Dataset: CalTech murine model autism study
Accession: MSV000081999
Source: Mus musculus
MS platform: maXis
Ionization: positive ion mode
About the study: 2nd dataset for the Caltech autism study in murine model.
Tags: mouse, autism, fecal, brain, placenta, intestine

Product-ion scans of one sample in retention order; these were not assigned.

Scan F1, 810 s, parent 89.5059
87.0031 100
77.9980 23
86.0043 7
82.9956 4
77.0006 3

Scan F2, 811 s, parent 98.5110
87.0026 100
96.0086 48
77.9988 34
90.9468 9
82.9948 9
95.0132 8
88.0024 5
79.0182 5
86.0065 5
89.1229 4

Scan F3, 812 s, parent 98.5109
87.0032 100
77.9987 37
96.0081 29
88.0032 7
82.9949 7
90.0068 7
77.0003 6
86.0073 4
95.0314 3

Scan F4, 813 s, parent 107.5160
75.0105 100
95.0102 97
86.0049 94
97.9463 83
94.9419 80
102.0247 80
84.9571 77
90.9557 71
77.0002 66
104.9847 63

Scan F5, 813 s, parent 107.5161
86.0081 100
97.9520 75
93.0208 66
91.0466 64
95.0190 61
98.0144 59
87.0028 57
84.9555 30

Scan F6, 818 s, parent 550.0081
526.9925 100
115.9589 22
527.4917 22
133.9681 15
527.9868 14
538.4946 7
95.0120 5
528.4893 4
538.0417 4
538.9990 4

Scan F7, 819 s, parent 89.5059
87.0029 100
77.9984 28
86.0057 8
82.9962 3

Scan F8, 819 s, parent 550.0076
526.9925 100
115.9586 30
527.5023 13
133.9688 12
527.9966 9
184.9520 8
487.8777 7
113.9637 7
525.9988 7
538.5034 7

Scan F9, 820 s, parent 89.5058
87.0031 100
77.9978 28
86.0050 9
82.9950 7
76.9997 4

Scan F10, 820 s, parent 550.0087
526.9901 100
527.4914 39
115.9582 34
538.5015 16
527.9901 11
133.9682 9
525.9958 7
184.9548 7
529.4877 7
538.9951 6

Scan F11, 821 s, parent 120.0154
108.0145 100
113.9623 32
109.0123 25
111.9651 24
96.0067 15
97.0133 14
114.9789 11
87.0020 10
95.0088 9
117.0187 9

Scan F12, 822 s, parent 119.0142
108.0123 100
107.0125 19
113.9627 13
99.0099 11
117.0087 11
105.0117 9
110.9567 9
111.0172 8
101.9450 8
112.9803 6

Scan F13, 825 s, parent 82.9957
77.9980 100
76.9999 33
82.9963 26

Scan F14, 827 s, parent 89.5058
87.0032 100
77.9975 24
86.0045 10
82.9958 8

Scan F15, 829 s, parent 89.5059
87.0031 100
77.9979 31
86.0054 10
82.9961 5

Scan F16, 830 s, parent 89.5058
87.0029 100
77.9977 36
86.0056 10
82.9958 8

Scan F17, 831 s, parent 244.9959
221.9800 100
175.9749 95
113.9635 41
202.9642 36
204.9708 36
176.9828 35
203.9700 35
157.9660 33
193.9883 30
150.9657 28

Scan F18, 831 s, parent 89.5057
87.0032 100
77.9979 34
82.9954 8
86.0057 6

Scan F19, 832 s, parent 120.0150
108.0135 100
111.9658 18
112.9762 18
109.0095 18
113.9632 12
99.0087 10
96.0095 7
97.9523 6
107.9503 6
107.9900 6

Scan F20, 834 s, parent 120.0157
108.0134 100
117.0162 31
111.9657 28
113.9626 23
112.9762 13
97.0069 12
89.9635 9
99.0079 8
118.0143 7
98.9739 6

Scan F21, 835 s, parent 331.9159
309.9044 100
308.8988 84
254.8884 40
218.8646 28
236.8738 28
291.8960 25
306.9165 25
290.8859 23
281.9113 21
324.9401 15

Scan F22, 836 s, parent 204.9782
176.9843 100
158.9717 67
157.9659 43
113.9611 42
204.9782 30
163.0164 26
142.9521 23
181.9897 21
163.9798 20
157.9891 19

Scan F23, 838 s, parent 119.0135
108.0144 100
113.9647 38
107.0157 36
99.0113 32
109.0191 24
108.9999 18
90.9060 18
95.0112 18
77.9978 17
78.9995 17

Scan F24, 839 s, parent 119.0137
108.0134 100
96.0097 40
99.0100 22
112.9777 16
107.0113 13
108.9579 11
87.0033 11
95.0011 10
113.8702 10
89.9617 9

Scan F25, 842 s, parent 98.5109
87.0033 100
96.0083 67
77.9974 34
86.0042 12
89.9662 10
88.0033 9
88.0243 6
82.9937 5
87.1102 5
90.0077 4

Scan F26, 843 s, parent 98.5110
87.0031 100
77.9977 24
96.0069 18
90.0079 7
86.0053 6
90.9473 5
82.9926 4
97.0059 4
87.9986 3
77.0151 3

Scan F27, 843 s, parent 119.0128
108.0134 100
113.9610 64
96.0061 53
107.0131 50
97.0063 37
111.9750 33
87.0183 32
109.0221 28
95.0093 25
77.9977 23

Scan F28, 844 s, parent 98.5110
87.0034 100
96.0094 45
77.9984 41
86.0062 7
88.9968 6
89.9615 6
88.0038 5
77.0003 5
83.9915 5
78.9982 4

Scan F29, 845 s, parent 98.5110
87.0033 100
77.9975 43
96.0086 25
97.0026 21
85.0618 8
85.9917 6
77.0011 5
88.0063 5
89.0075 5

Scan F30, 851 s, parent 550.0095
526.9886 100
115.9583 29
527.4863 24
341.9362 21
133.9669 12
526.4933 12
528.4950 11
319.9337 9
528.9938 9
517.9936 8

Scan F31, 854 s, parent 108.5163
87.0024 100
77.9977 60
86.0058 30
77.0000 24
82.0118 11
98.9554 10
99.9518 9

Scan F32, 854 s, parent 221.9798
141.9575 100
182.9846 47
159.9710 46
162.9682 16
221.9814 16
180.9925 12
133.0678 12
188.9419 11
191.8300 10
120.9105 9

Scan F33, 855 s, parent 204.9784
176.9819 100
158.9737 82
121.9653 52
175.9793 37
204.9768 37
149.9586 31
163.0155 25
163.9716 20
164.9630 18
183.0202 17

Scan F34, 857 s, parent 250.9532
227.9379 100
203.9351 26
245.9473 24
167.9158 22
137.8652 19
104.1050 18
185.9299 18
191.9713 17
209.0273 17
132.9570 16

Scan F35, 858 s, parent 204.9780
176.9833 100
158.9698 62
175.9767 28
181.9945 24
193.9837 18
132.9562 17
121.9664 14
165.0111 14
204.9785 14
133.9527 12

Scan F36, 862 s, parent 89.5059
87.0034 100
77.9981 39
86.0041 12

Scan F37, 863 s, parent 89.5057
87.0028 100
77.9985 14
82.9973 12
86.0054 10
86.9579 10

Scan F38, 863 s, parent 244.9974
156.9798 100
221.9805 89
204.9769 75
175.9758 49
203.9686 43
193.9827 36
142.9524 34
149.9615 30
158.9704 27
176.9820 21

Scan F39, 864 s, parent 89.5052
87.0028 100
77.9976 46
86.0053 15
87.0702 11

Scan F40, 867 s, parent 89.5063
87.0024 100
78.0010 24
86.0049 10

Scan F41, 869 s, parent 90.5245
87.0029 100
87.5016 8
84.4970 7
88.3843 7

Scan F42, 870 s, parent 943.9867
943.9939 100
550.8065 12
649.7027 11
788.3693 10
452.8959 10
557.6638 10
681.1467 9
796.2724 9
805.7382 9
298.9305 9

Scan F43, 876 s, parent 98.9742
98.9733 100
87.0030 13
88.0065 3

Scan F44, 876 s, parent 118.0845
118.0845 100
74.9544 10
76.9329 9
116.0029 7

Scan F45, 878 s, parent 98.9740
98.9746 100
77.9982 12

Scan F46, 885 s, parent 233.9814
191.9678 100
173.9634 81
209.9861 44
132.9579 39
189.0361 19
192.9724 16
145.0088 15
163.0122 15
152.9359 14
154.9879 14

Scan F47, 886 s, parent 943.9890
943.9929 100
412.9202 9
743.6133 9
788.7339 9
821.1586 8
449.4182 7
831.5836 7
898.7720 7
921.9921 7
250.9172 6

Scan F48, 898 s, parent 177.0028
98.9739 100
132.9584 49
142.9520 34
157.9739 33
134.9987 31
150.9685 27
116.9843 23
133.9603 22
116.9705 22
159.9675 20

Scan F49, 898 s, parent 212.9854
132.9565 100
191.9720 70
173.9596 48
142.9552 40
150.9673 34
155.9727 30
90.9457 25
209.9819 16
131.9493 13
110.9768 11

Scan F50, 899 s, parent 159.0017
98.9742 100
116.9833 31
132.9560 11
134.9606 11
152.9687 9
97.9682 7
125.9391 7
117.9319 6
142.9494 6
111.9786 6

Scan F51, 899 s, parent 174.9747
132.9567 100
155.9738 62
150.9682 43
142.9522 33
98.9738 32
111.9842 21
149.9586 18
150.9316 14
131.9652 14
133.9562 11

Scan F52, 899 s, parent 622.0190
622.0260 100
331.9437 21
165.9529 18
395.8936 18
209.9467 16
267.9407 15
562.8068 15
295.8503 14
514.7894 14
249.1689 13

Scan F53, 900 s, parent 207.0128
158.9742 100
176.9841 44
132.9572 36
164.9842 34
116.9840 30
84.9598 29
98.9741 27
115.9549 25
142.9986 24
100.9903 21

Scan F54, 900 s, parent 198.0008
155.9728 100
173.9840 63
98.9739 45
132.9571 27
116.9869 13
111.9837 13
100.9408 7
90.9469 7
150.9661 7
174.9859 6

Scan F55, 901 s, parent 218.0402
155.9725 100
98.9743 78
173.9821 61
132.9576 53
142.9520 37
177.0048 32
174.9672 30
192.9760 25
128.9857 20
150.9654 19

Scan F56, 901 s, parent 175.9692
132.9567 100
155.9741 70
150.9669 58
173.9824 36
142.9524 34
90.9456 25
98.9751 22
116.9841 14
128.9799 13
100.9420 13
